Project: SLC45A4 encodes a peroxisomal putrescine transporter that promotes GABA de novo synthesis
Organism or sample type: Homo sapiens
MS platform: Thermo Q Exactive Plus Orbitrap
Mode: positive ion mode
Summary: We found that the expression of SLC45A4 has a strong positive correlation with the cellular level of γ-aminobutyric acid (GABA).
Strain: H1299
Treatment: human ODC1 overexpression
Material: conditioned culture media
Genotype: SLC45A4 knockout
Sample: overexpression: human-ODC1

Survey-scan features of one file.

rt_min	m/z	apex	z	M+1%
1.86	393.298	4.5e4	-	-
1.86	247.227	4.4e4	-	-
1.86	163.983	4.3e4	-	-
1.86	247.034	1.3e5	-	-
1.86	230.989	1.1e5	-	-
1.86	233.079	6.4e4	-	-
1.86	233.005	4.8e4	-	-
1.87	259.154	1.8e5	-	-
1.87	254.005	1.6e5	-	-
1.87	269.016	1.4e5	-	-
1.87	399.178	5.6e4	-	-
1.87	324.275	5.0e4	-	-
1.87	243.003	4.5e4	-	-
1.87	385.091	2.4e5	-	-
1.87	384.208	2.0e5	-	-
1.87	337.105	2.0e5	1	21
1.87	361.185	1.7e5	-	-
1.87	232.023	1.0e5	-	-
1.87	438.379	8.1e4	-	-
1.87	363.228	7.6e4	-	-
1.87	556.886	6.5e4	-	-
1.87	482.406	6.3e4	-	-
1.87	392.265	5.1e4	-	-
1.87	301.056	4.8e4	-	-
1.87	408.369	4.7e4	-	-
1.88	610.932	1.1e5	-	-
1.88	596.915	5.5e4	-	-
1.88	204.102	5.3e4	-	-
1.88	267.196	4.7e4	-	-
1.89	278.132	8.6e4	-	-
1.89	366.140	4.8e4	-	-
1.89	278.212	4.4e4	-	-
1.90	264.061	1.4e5	-	-
1.90	380.255	1.2e5	-	-
1.90	299.110	1.2e5	-	-
1.90	326.254	1.0e5	-	-
1.90	310.222	8.2e4	-	-
1.91	309.227	1.1e5	-	-
1.91	402.117	1.1e5	-	-
1.91	312.363	9.9e4	-	-
1.91	259.105	9.8e4	-	-
1.91	304.300	7.5e4	-	-
1.91	203.092	7.5e4	-	-
1.91	301.213	7.2e4	-	-
1.91	242.100	6.0e4	-	-
1.91	252.181	5.0e4	-	-
1.91	336.311	4.7e4	-	-
1.91	256.155	4.4e4	-	-
1.91	368.425	1.5e5	1	24
1.91	287.100	1.3e5	-	-
1.91	294.207	1.2e5	-	-
1.91	270.074	7.8e4	-	-
1.91	270.279	6.7e4	-	-
1.91	350.327	6.4e4	-	-
1.91	291.253	5.1e4	-	-
1.91	247.154	4.3e4	-	-
1.92	306.264	5.4e4	-	-
1.92	191.128	5.0e4	-	-
1.92	388.212	4.7e4	-	-
1.93	237.169	5.0e4	-	-
1.93	210.185	4.8e4	-	-
1.93	264.144	7.8e4	-	-
1.93	289.293	7.3e4	-	-
1.93	252.189	7.1e4	-	-
1.93	243.083	7.0e4	-	-
1.93	210.041	6.6e4	-	-
1.93	115.076	5.2e4	-	-
1.93	226.056	5.2e4	-	-
1.93	285.335	5.1e4	-	-
1.93	183.077	4.5e4	-	-
1.94	296.101	1.4e5	-	-
1.94	207.124	4.8e4	-	-
1.94	243.064	8.0e4	-	-
1.95	284.331	2.4e5	-	-
1.95	237.144	9.2e4	-	-
1.95	238.180	9.0e4	-	-
1.95	242.284	8.0e4	-	-
1.95	185.081	8.0e4	-	-
1.95	110.060	7.7e4	-	-
1.95	279.074	7.2e4	-	-
1.95	275.278	5.5e4	-	-
1.95	241.095	5.5e4	-	-
1.95	220.118	5.4e4	-	-
1.95	396.128	4.8e4	-	-
1.95	123.081	4.4e4	-	-
1.95	256.264	4.3e4	-	-
1.96	103.087	1.4e5	-	-
1.96	157.050	9.2e4	-	-
1.96	161.046	6.8e4	-	-
1.96	129.019	6.3e4	-	-
1.96	115.095	5.6e4	-	-
1.96	148.097	1.8e5	-	-
1.96	194.154	1.1e5	-	-
1.96	117.091	8.4e4	-	-
1.96	302.090	7.8e4	-	-
1.96	82.053	7.1e4	-	-
1.96	199.073	6.6e4	-	-
1.96	198.149	6.2e4	-	-
1.96	181.134	5.3e4	-	-
1.96	195.186	5.0e4	-	-
1.97	304.285	1.8e5	-	-
1.97	214.253	1.7e5	-	-
1.97	281.171	1.5e5	-	-
1.97	230.140	1.4e5	-	-
1.97	170.118	1.2e5	-	-
1.97	246.243	1.2e5	-	-
1.97	206.067	1.1e5	-	-
1.97	221.079	1.1e5	-	-
1.97	214.984	9.6e4	-	-
1.97	166.098	8.8e4	-	-
1.97	179.128	6.7e4	-	-
1.97	130.061	5.7e4	-	-
1.97	180.982	5.0e4	-	-
1.97	207.018	2.3e5	-	-
1.97	588.959	1.9e5	-	-
1.97	237.196	1.5e5	-	-
1.97	550.915	1.4e5	-	-
1.97	192.123	1.1e5	-	-
1.97	653.929	1.0e5	-	-
1.97	631.414	1.0e5	-	-
1.97	272.295	7.9e4	-	-
1.97	153.103	7.7e4	-	-
1.97	258.279	7.2e4	-	-
1.97	300.290	6.9e4	-	-
1.97	282.191	6.6e4	-	-
1.97	293.196	6.2e4	-	-
1.97	138.066	5.8e4	-	-
1.97	183.102	5.6e4	-	-
1.97	140.046	5.3e4	-	-
1.98	200.201	2.2e5	-	-
1.98	290.269	1.8e5	-	-
1.98	697.454	1.7e5	2	69
1.98	416.286	1.6e5	-	-
1.98	272.259	1.5e5	-	-
1.98	178.986	1.4e5	-	-
1.98	763.994	1.2e5	-	-
1.98	267.180	1.2e5	-	-
1.98	741.981	1.2e5	-	-
1.98	325.197	1.1e5	-	-
1.98	223.154	1.1e5	-	-
1.98	355.233	9.5e4	-	-
1.98	786.008	9.0e4	-	-
1.98	369.224	8.8e4	-	-
1.98	322.186	8.0e4	-	-
1.98	198.186	7.9e4	-	-
1.98	403.101	7.9e4	-	-
1.98	327.142	7.9e4	-	-
1.98	308.186	7.6e4	-	-
1.98	289.162	7.2e4	-	-
1.98	316.176	6.9e4	-	-
1.98	503.331	6.6e4	-	-
1.98	175.108	6.6e4	-	-
1.98	241.116	6.4e4	-	-
1.98	238.165	6.0e4	-	-
1.98	185.129	6.0e4	-	-
1.98	168.138	5.4e4	-	-
1.98	326.217	5.3e4	-	-
1.98	237.159	5.2e4	-	-
1.98	207.144	1.2e5	-	-
1.98	124.076	9.1e4	-	-
1.98	200.237	8.9e4	-	-
1.98	179.118	8.0e4	-	-
1.98	394.353	6.6e4	-	-
1.98	720.470	6.3e4	-	-
1.98	139.087	5.4e4	-	-
1.98	178.073	5.1e4	-	-
1.98	252.207	5.0e4	-	-
1.98	126.092	5.0e4	-	-
1.98	186.953	4.7e4	-	-
1.99	460.312	2.0e5	-	-
1.99	522.356	2.0e5	1	31
1.99	152.107	2.0e5	-	-
1.99	209.103	1.9e5	-	-
1.99	160.043	1.9e5	-	-
1.99	158.191	1.8e5	-	-
1.99	231.084	1.8e5	-	-
1.99	395.239	1.8e5	-	-
1.99	219.175	1.7e5	-	-
1.99	182.118	1.4e5	-	-
1.99	226.034	1.4e5	-	-
1.99	155.118	1.3e5	-	-
1.99	328.212	1.2e5	-	-
1.99	393.265	1.1e5	-	-
1.99	168.102	1.1e5	-	-
1.99	807.519	1.0e5	2	91
1.99	355.220	8.7e4	-	-
1.99	167.118	8.3e4	-	-
1.99	724.469	8.3e4	-	-
1.99	209.013	7.8e4	-	-
1.99	200.968	6.9e4	-	-
1.99	182.191	6.7e4	-	-
1.99	443.234	6.6e4	-	-
1.99	282.207	6.3e4	-	-
1.99	332.183	6.0e4	-	-
1.99	487.299	6.0e4	-	-
1.99	253.191	5.8e4	-	-
1.99	343.296	5.3e4	-	-
2.00	358.208	2.5e5	-	-
2.00	182.081	2.2e5	-	-
2.00	335.106	2.1e5	-	-
